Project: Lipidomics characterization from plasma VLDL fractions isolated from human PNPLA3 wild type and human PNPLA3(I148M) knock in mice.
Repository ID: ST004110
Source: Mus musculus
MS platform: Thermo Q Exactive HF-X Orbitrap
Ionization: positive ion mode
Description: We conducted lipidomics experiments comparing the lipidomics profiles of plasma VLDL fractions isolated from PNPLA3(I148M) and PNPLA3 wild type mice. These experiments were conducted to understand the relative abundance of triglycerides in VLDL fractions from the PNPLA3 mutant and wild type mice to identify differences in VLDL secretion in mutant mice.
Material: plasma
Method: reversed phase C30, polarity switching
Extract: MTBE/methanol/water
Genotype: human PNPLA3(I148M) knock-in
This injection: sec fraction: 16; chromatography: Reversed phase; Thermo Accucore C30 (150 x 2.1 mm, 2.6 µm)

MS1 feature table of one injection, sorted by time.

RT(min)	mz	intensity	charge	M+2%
6.55	223.0699	1.6e5	-	-
6.55	493.3506	9.5e4	-	-
6.57	393.2982	1.3e5	-	-
6.57	834.6156	1.3e5	-	-
6.58	430.3641	2.2e5	-	-
6.58	368.4251	1.3e5	-	-
6.58	475.3936	1.0e5	-	-
6.58	353.1547	1.0e5	-	-
6.60	298.3104	1.2e5	-	-
6.60	280.1761	1.0e5	-	-
6.61	673.5294	1.7e5	-	-
6.63	310.3103	1.3e5	-	-
6.65	398.3627	1.1e5	-	-
6.68	381.3404	1.0e5	-	-
6.70	678.4710	1.0e5	-	-
6.70	211.0926	9.7e4	-	-
6.70	245.1721	9.5e4	-	-
6.71	585.4772	2.6e5	-	-
6.71	408.3321	1.4e5	-	-
6.73	452.3581	1.3e5	-	-
6.73	406.3528	1.1e5	-	-
6.74	528.4381	1.1e5	-	-
6.76	424.2824	9.6e4	-	-
6.78	375.3468	9.7e4	-	-
6.80	689.5246	1.9e5	-	-
6.80	392.3735	1.4e5	-	-
6.80	339.3734	1.1e5	-	-
6.80	309.2035	9.8e4	-	-
6.80	392.3368	9.4e4	-	-
6.82	746.5628	3.8e5	-	-
6.82	615.4877	3.8e5	-	-
6.82	224.8256	1.0e5	-	-
6.83	436.3419	3.2e5	1	-
6.83	429.2402	2.9e5	1	-
6.83	717.6129	1.8e5	-	-
6.83	529.3255	1.4e5	-	-
6.83	209.0809	1.3e5	-	-
6.83	464.3373	1.2e5	-	-
6.83	386.3265	1.0e5	-	-
6.85	479.3484	3.2e5	1	-
